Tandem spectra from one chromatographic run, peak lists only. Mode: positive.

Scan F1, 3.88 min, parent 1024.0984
#Ion m/z	intensity
462.266	100
498.286	93
480.276	90
516.296	67
499.291	30
463.268	27
481.280	26
464.273	25
517.302	18
500.295	18
482.285	14
1015.591	9
337.251	7
465.283	6
1016.600	6
518.306	6

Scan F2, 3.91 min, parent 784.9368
#Ion m/z	intensity
538.281	100
462.266	99
463.265	39
480.276	39
539.283	31
498.288	25
520.271	24
337.251	20
481.280	15
502.258	10
464.269	9
499.291	9
540.281	8
516.304	8
413.268	6
484.249	6
319.241	6
338.254	5
482.279	5
521.266	4
395.260	4

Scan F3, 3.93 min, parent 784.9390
#Ion m/z	intensity
462.267	100
538.282	94
480.274	38
463.269	31
539.285	30
498.285	24
520.271	21
337.251	14
481.283	13
540.275	11
464.271	10
502.259	9
516.305	8
499.285	8
413.263	8
338.255	5
521.279	5
319.241	5
484.249	4
395.254	4

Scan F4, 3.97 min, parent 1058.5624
#Ion m/z	intensity
480.276	100
498.286	92
462.265	90
516.300	59
569.237	54
373.198	51
1031.595	34
499.291	31
463.270	31
481.282	30
1032.600	21
570.241	20
517.300	19
355.192	16
374.206	15
337.251	12
393.210	11
538.282	11
482.283	10
549.229	9
500.294	9
464.265	8
1033.603	8
462.188	8
498.194	6
337.174	5
518.299	5
539.281	5

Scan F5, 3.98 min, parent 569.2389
#Ion m/z	intensity
147.080	100
237.125	88
307.166	79
319.169	74
355.184	74
184.073	66
337.176	58
171.082	57
279.174	54
291.174	52
185.095	50
239.145	48
309.182	42
235.113	40
187.108	39
141.018	35
121.064	35
277.157	35
516.195	34
289.150	31
275.143	29
211.111	28
225.128	27
177.093	27
267.140	26
255.135	26
356.192	26
263.139	26

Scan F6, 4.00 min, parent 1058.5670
#Ion m/z	intensity
462.265	100
480.274	73
498.287	71
538.284	43
516.301	43
463.263	29
539.282	22
481.277	20
1031.586	17
1032.598	16
373.194	15
464.260	15
517.299	15
540.277	14
499.286	11
482.276	10
516.236	10
569.241	9
463.206	9
337.254	8
520.278	7
516.210	7
1033.602	7
570.231	7
500.282	7
355.189	6
1033.526	6
1054.630	6

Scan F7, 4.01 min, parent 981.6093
#Ion m/z	intensity
462.266	100
412.284	51
480.276	33
430.295	30
463.269	28
337.253	26
498.288	18
413.287	15
466.314	10
431.298	10
481.280	9
448.304	8
464.267	7
338.255	7
516.299	6
499.288	5
319.243	5

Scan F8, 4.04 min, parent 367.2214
#Ion m/z	intensity
164.071	100
136.076	30
182.082	15
165.076	12

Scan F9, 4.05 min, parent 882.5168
#Ion m/z	intensity
182.081	100
462.266	25
367.221	19
164.071	13
183.086	10
463.270	9
307.163	9
337.257	9
480.276	8

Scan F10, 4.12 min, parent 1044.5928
#Ion m/z	intensity
462.266	100
480.277	44
463.270	33
538.280	27
498.288	25
337.252	15
481.282	13
516.298	10
464.268	9
499.292	8
539.286	8
520.273	6
482.279	4

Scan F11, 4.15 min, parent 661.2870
#Ion m/z	intensity
255.112	100
315.131	47
283.106	42
256.115	16
241.097	13
316.132	10
284.114	9

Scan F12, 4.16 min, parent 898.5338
#Ion m/z	intensity
462.263	100
463.268	38
480.273	30
337.252	29
319.164	25
464.264	18
320.172	12
291.169	12
338.257	10
166.086	10
226.106	10
498.283	8
481.269	8
256.146	7
301.161	7
273.156	6
126.023	6
366.192	6
499.298	6
352.148	5
240.128	5
388.174	5
379.224	5
208.062	5
465.262	4
148.080	4
464.213	4

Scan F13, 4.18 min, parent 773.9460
#Ion m/z	intensity
462.266	100
480.276	46
463.269	31
498.287	27
337.252	16
481.280	13
516.299	10
464.267	9
499.292	8
338.256	5

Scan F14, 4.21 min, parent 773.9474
#Ion m/z	intensity
462.266	100
480.277	48
463.269	33
498.289	28
337.252	17
481.280	14
516.298	10
464.269	9
499.291	8
482.279	5
338.255	4

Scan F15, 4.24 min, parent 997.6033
#Ion m/z	intensity
464.282	100
462.266	45
498.285	41
465.285	35
480.277	32
414.299	22
428.274	21
482.291	19
463.271	17
446.288	16
337.247	11
499.296	11
481.281	10
415.310	9
429.284	7
500.288	7
430.289	6
483.289	6
447.293	5
412.281	5
339.271	5
466.294	5
466.261	4
309.254	4

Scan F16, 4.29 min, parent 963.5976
#Ion m/z	intensity
464.287	100
446.288	76
428.276	37
447.291	24
335.235	24
465.289	24
410.267	18
429.280	12
482.289	8
411.272	7
466.286	6
353.247	6
480.280	6
336.241	5
448.296	5
412.285	5

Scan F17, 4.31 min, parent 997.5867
#Ion m/z	intensity
464.281	100
465.285	26
482.291	16
466.283	5
480.276	5

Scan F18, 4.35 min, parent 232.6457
#Ion m/z	intensity
126.021	100
147.118	26
161.130	22
145.104	21
108.009	18
159.119	17
173.135	16
187.148	16
133.099	15
183.117	14
215.180	14
119.085	14
201.163	13
135.118	13
206.064	12
213.164	11
95.087	9
149.136	9
185.132	8
127.022	8
163.112	8
175.148	7
197.135	7
105.069	7
199.152	7
109.100	7
131.090	6
107.083	6

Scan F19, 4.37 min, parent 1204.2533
#Ion m/z	intensity
500.303	100
464.281	45
482.291	40
999.603	32
501.307	31
1000.609	22
465.286	14
483.295	12
1001.609	11
502.305	9
466.279	4
1002.612	4

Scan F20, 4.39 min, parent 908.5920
#Ion m/z	intensity
464.281	100
465.285	28
482.292	13
500.303	10
466.285	8
339.267	4

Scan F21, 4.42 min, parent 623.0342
#Ion m/z	intensity
623.032	100
540.006	98
477.989	37
558.019	34
475.994	24
393.970	21
455.987	17
415.973	15
413.977	13
331.954	12
541.011	11
351.962	8
289.945	6
457.982	6
290.929	5
478.983	5
373.966	5
395.967	5
125.993	5
559.018	4
353.954	4

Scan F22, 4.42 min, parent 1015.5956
#Ion m/z	intensity
464.282	100
462.266	45
465.284	32
482.291	19
480.277	19
500.302	19
463.271	13
522.286	13
498.288	11
466.283	9
337.254	8
501.306	6
523.289	6
481.279	5
483.297	5
504.275	5

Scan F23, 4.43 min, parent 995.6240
#Ion m/z	intensity
464.281	100
482.292	19
500.302	16
465.285	15

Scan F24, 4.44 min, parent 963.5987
#Ion m/z	intensity
464.283	100
428.277	94
465.287	30
429.282	28
410.267	26
446.289	19
335.236	16
482.291	14
500.305	9
430.287	8
411.268	8
466.285	7
336.241	6
353.244	5
447.295	5
158.082	4

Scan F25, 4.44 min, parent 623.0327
#Ion m/z	intensity
540.007	100
623.031	90
477.989	38
558.016	32
475.993	24
393.970	20
455.989	18
413.975	14
415.974	14
541.006	11
351.960	10
331.956	10
289.942	7
457.983	6
395.967	5
290.929	5
478.986	4
353.953	4
333.951	4

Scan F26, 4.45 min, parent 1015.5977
#Ion m/z	intensity
464.281	100
462.267	36
465.283	33
482.292	19
500.300	16
480.278	16
522.286	11
466.285	11
463.270	10
498.289	9
483.295	8
523.291	5
501.305	5
337.252	4
481.280	4
504.277	4

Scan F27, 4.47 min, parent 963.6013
#Ion m/z	intensity
464.282	100
428.278	31
465.285	28
410.268	16
482.291	16
500.303	14
335.235	10
429.282	10
446.288	9
466.281	8
501.305	5
339.269	5
411.268	4
447.293	4

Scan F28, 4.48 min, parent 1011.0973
#Ion m/z	intensity
464.281	100
500.303	74
482.292	45
522.285	40
465.286	27
501.304	21
523.292	13
483.295	13
498.286	10
462.263	10
480.276	9
466.283	9
999.610	6
502.303	6
524.286	5
516.296	5
484.294	4

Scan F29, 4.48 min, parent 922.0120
#Ion m/z	intensity
922.013	100
464.283	30
465.274	7
482.296	7
790.008	5
500.281	3
339.266	3
428.281	2
500.313	2
466.279	2
464.202	2
483.294	2
353.251	1
371.256	1
321.253	1
464.162	1
201.162	1
387.240	1
240.119	1
389.250	1
677.980	1

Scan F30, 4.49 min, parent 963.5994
#Ion m/z	intensity
464.281	100
465.286	30
428.279	23
410.268	16
482.291	15
335.236	12
500.303	11
446.286	9
466.285	9
429.282	7
483.295	5
411.271	5

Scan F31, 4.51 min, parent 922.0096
#Ion m/z	intensity
922.011	100
464.283	40
465.283	9
482.294	7
500.308	4
789.994	3
371.242	2
353.236	2
300.184	2
335.239	2
483.303	2
484.287	2

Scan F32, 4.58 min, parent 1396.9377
#Ion m/z	intensity
466.314	100
931.626	54
932.629	32
448.304	29
467.318	28
430.293	28
412.282	13
933.633	10
449.307	8
431.296	8
468.320	5

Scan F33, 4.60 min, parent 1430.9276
#Ion m/z	intensity
466.315	100
965.614	77
966.618	46
500.304	34
467.317	26
448.301	21
931.626	18
430.294	15
967.620	15
932.628	10
501.305	10
482.291	8
464.282	7
449.308	7
412.286	7
468.325	6
968.617	5
431.299	5

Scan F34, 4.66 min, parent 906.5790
#Ion m/z	intensity
464.281	100
465.285	29
482.292	16
500.303	13
466.283	8
483.294	5
339.268	4

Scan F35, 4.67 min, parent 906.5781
#Ion m/z	intensity
464.282	100
465.285	29
482.293	14
500.303	11
466.282	8
339.268	5
483.296	4

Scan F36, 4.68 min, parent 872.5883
#Ion m/z	intensity
412.283	100
430.294	48
413.287	26
337.252	24
448.306	12
431.297	12
466.315	11
338.255	6
319.239	5
414.291	4

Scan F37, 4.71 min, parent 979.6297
#Ion m/z	intensity
426.299	100
444.310	61
464.282	38
462.320	38
427.303	30
480.330	26
337.251	23
445.312	19
412.283	18
463.323	11
430.293	11
465.286	11
481.334	8
413.287	6
338.255	6
482.294	5
466.309	5
500.303	5
428.305	5
319.240	4
448.304	4

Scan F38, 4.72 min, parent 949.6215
#Ion m/z	intensity
464.281	100
465.284	30
426.299	21
482.292	13
412.283	12
427.301	10
466.286	9
444.309	9
500.304	9
414.298	9
430.294	8
337.252	7
339.266	5
413.288	5
445.313	5
462.318	4

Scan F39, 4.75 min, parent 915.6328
#Ion m/z	intensity
412.283	100
414.299	66
430.293	55
413.286	29
337.251	21
415.302	19
448.305	18
466.314	17
432.308	16
431.297	16
450.321	6
319.241	6
338.255	6
339.264	4
467.320	4

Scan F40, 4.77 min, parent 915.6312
#Ion m/z	intensity
412.283	100
414.298	61
430.294	54
413.287	29
337.251	22
415.302	20
448.304	16
466.317	16
431.299	14
432.308	13
319.242	6
450.318	6
339.267	5
338.254	5
449.308	4

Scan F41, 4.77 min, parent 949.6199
#Ion m/z	intensity
464.282	100
414.299	89
465.285	29
415.302	27
432.309	17
482.293	13
412.284	12
339.268	11
466.292	10
500.305	8
430.295	8
450.317	7
416.300	5
433.314	4
413.284	4

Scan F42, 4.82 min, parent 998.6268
#Ion m/z	intensity
412.283	100
430.294	85
466.315	44
464.282	40
448.306	36
413.287	30
431.297	22
337.251	19
467.317	13
449.307	11
465.288	10
426.295	7
482.294	6
500.308	5
338.257	5
414.290	5
444.307	5
479.283	5
462.267	5
399.322	4

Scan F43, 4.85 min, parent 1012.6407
#Ion m/z	intensity
426.298	100
444.310	56
480.329	35
427.301	32
462.320	23
337.250	20
445.314	16
481.335	10
464.283	8
463.324	7
338.254	6
184.074	6
518.321	6
536.335	6
319.241	5

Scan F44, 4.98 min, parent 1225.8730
#Ion m/z	intensity
373.272	100
355.262	46
374.275	27
817.580	19
356.265	11
818.586	10
391.284	8
799.568	6

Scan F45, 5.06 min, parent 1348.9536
#Ion m/z	intensity
432.309	100
450.320	69
414.299	64
433.312	28
451.323	21
415.302	17
899.635	16
900.641	9
434.314	5

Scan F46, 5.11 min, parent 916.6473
#Ion m/z	intensity
414.298	100
472.301	77
450.319	35
432.310	31
415.302	29
433.312	10
451.323	10
412.285	9
430.294	7
339.266	5
416.306	4

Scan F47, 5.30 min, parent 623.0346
#Ion m/z	intensity
540.006	100
623.033	89
477.992	38
558.017	27
455.987	24
393.970	22
475.993	21
415.974	18
413.977	15
331.954	12
541.012	10
351.961	9
289.943	9
457.983	7
353.954	5
478.988	5
290.930	5
395.967	4
352.944	4
559.002	4
333.948	4
311.943	4
255.210	4
287.943	4
125.992	4

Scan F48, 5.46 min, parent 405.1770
#Ion m/z	intensity
319.143	100
301.131	83
291.146	62
209.068	25
320.142	24
302.135	16
292.153	10
184.073	8
124.999	6
273.132	6
227.165	5
147.120	5
119.085	5
384.286	5
205.196	4
219.165	4
355.270	4
191.172	4
215.167	4
255.176	4
233.187	4

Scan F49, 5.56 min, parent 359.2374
#Ion m/z	intensity
359.238	100
285.196	18
173.072	5
357.278	4
233.091	4
175.148	3
184.070	3
215.180	3
147.111	3
161.131	3
133.098	3
105.072	2
189.163	2
216.186	2
119.089	2
243.208	2
159.115	2
201.168	2
286.189	2
163.114	2
233.152	2
121.104	2
211.120	2
149.127	2
164.156	2
217.200	2
107.090	1
258.182	1

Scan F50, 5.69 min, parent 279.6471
#Ion m/z	intensity
184.074	100
240.100	67
125.002	34
181.027	26
216.980	26
164.069	13
104.108	12
185.079	10
228.982	8
180.955	7
167.025	7
241.104	6
258.040	5
131.005	5
165.007	5
149.015	5
150.026	4

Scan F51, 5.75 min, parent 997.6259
#Ion m/z	intensity
520.339	100
184.073	34
521.342	29
104.107	12
522.342	6
502.327	5

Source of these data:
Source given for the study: animalia
Instrument: maXis
Preparation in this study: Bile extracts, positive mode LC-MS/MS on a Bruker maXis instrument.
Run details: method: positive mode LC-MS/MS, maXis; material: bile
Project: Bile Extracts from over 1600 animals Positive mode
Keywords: Bile Acids, Animals, Bile Salts
MassIVE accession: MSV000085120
